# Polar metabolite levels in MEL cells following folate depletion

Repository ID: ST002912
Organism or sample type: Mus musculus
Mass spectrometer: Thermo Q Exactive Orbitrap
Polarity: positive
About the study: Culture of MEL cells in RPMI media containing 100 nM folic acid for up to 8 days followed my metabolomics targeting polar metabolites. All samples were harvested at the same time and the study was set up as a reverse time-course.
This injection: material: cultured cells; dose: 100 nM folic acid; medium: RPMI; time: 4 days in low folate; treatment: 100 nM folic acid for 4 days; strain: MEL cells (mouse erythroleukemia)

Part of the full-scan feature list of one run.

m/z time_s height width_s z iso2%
876.568 1193 1.5e5 17 - -
716.610 1193 1.4e5 19 - -
429.240 1193 1.3e5 20 1 -
700.636 1193 1.2e5 19 - -
176.863 1193 1.1e5 6 - -
860.593 1193 9.9e4 12 - -
618.690 1193 8.9e4 10 - -
654.609 1193 8.8e4 19 - -
233.845 1193 8.5e4 20 - -
836.547 1193 8.3e4 20 - -
780.610 1193 8.3e4 16 - -
916.522 1193 8.1e4 14 - -
754.565 1193 8.0e4 19 - -
568.713 1193 7.7e4 10 - -
822.637 1193 7.6e4 13 - -
461.773 1193 7.0e4 9 - -
719.644 1193 6.8e4 12 - -
456.695 1193 6.5e4 4 - -
619.690 1193 6.2e4 13 - -
674.591 1193 6.0e4 6 - -
415.747 1193 5.9e4 16 - -
689.644 1193 5.3e4 7 - -
318.783 1193 3.2e5 20 - -
342.827 1193 6.8e4 23 - -
538.712 1193 5.3e4 8 - -
516.698 1194 2.7e5 17 - -
540.743 1194 2.5e5 20 - -
762.637 1194 1.8e5 20 - -
840.609 1194 1.4e5 6 - -
898.550 1194 1.4e5 14 - -
878.567 1194 1.1e5 19 - -
752.567 1194 9.5e4 16 - -
290.832 1194 8.9e4 27 - -
240.874 1194 7.1e4 17 - -
236.863 1194 7.1e4 25 - -
854.520 1194 6.5e4 12 - -
544.668 1194 6.4e4 4 - -
646.654 1194 6.3e4 14 - -
506.713 1194 6.3e4 7 - -
442.784 1194 6.2e4 17 - -
774.547 1194 6.0e4 9 - -
595.677 1194 5.8e4 6 - -
464.766 1194 5.6e4 18 - -
576.700 1196 7.5e5 20 - -
478.742 1196 7.1e5 18 1 16
538.744 1196 6.2e5 18 - -
676.655 1196 6.0e5 19 1 -
440.786 1196 4.0e5 20 - -
452.699 1196 3.9e5 18 - -
254.865 1196 3.6e5 28 - -
614.655 1196 3.5e5 20 - -
776.612 1196 2.8e5 19 - -
738.656 1196 2.2e5 17 - -
778.610 1196 2.1e5 20 - -
616.653 1196 2.0e5 17 - -
714.611 1196 1.9e5 20 - -
680.653 1196 1.6e5 17 - -
590.611 1196 1.5e5 19 - -
374.750 1196 1.3e5 16 - -
816.567 1196 1.3e5 19 - -
736.593 1196 1.3e5 19 - -
740.654 1196 1.2e5 19 - -
332.789 1196 1.2e5 26 1 44
94.933 1196 1.1e5 12 - -
838.612 1196 9.0e4 19 - -
332.162 1196 8.9e4 41 - -
256.863 1196 8.6e4 26 - -
914.523 1196 8.5e4 14 - -
372.777 1196 8.0e4 25 - -
641.702 1196 7.8e4 7 - -
198.923 1196 7.6e4 35 - -
232.040 1196 7.4e4 44 - -
852.522 1196 6.7e4 17 - -
880.567 1196 6.6e4 12 - -
90.055 1196 6.1e4 9 - -
638.670 1196 5.5e4 12 - -
514.700 1196 4.9e5 19 - -
252.048 1196 5.8e4 26 - -
416.741 1197 7.3e5 19 - -
336.810 1197 2.4e5 26 - -
140.917 1197 2.2e5 25 - -
454.697 1197 2.1e5 20 - -
280.827 1197 1.8e5 20 - -
554.653 1197 1.5e5 19 - -
418.756 1197 1.5e5 23 - -
642.697 1197 1.3e5 20 - -
243.980 1197 1.1e5 53 - -
508.665 1197 1.1e5 16 - -
280.844 1197 8.7e4 22 - -
98.926 1197 8.2e4 23 - -
500.702 1197 6.3e4 23 - -
627.676 1197 5.4e4 10 - -
510.663 1199 8.5e4 13 - -
176.953 1199 7.7e4 14 - -
777.611 1199 6.2e4 13 - -
317.788 1199 5.5e4 18 - -
534.676 1199 5.4e4 9 - -
176.868 1200 4.4e5 15 - -
814.568 1200 1.6e5 17 - -
234.865 1200 1.5e5 28 - -
176.813 1200 1.2e5 17 - -
592.609 1200 9.5e4 19 - -
615.655 1200 7.1e4 9 - -
439.791 1200 6.2e4 19 - -
454.724 1200 5.7e4 26 - -
228.886 1201 6.0e4 20 - -
78.956 1203 8.1e5 7 - -
198.899 1203 2.9e5 33 - -
152.920 1203 1.3e5 39 - -
176.889 1203 7.7e4 17 - -
176.859 1203 7.2e4 6 - -
250.051 1204 6.7e5 50 - -
156.042 1204 7.9e4 50 - -
176.883 1206 2.7e5 9 - -
194.877 1206 2.5e5 38 - -
176.884 1209 1.4e5 7 - -
172.919 1210 2.8e5 38 - -
216.909 1210 6.3e4 38 - -
137.980 1215 7.4e4 31 - -
156.945 1225 6.4e4 49 - -
322.832 1234 6.8e4 19 - -
266.865 1237 1.3e5 25 - -
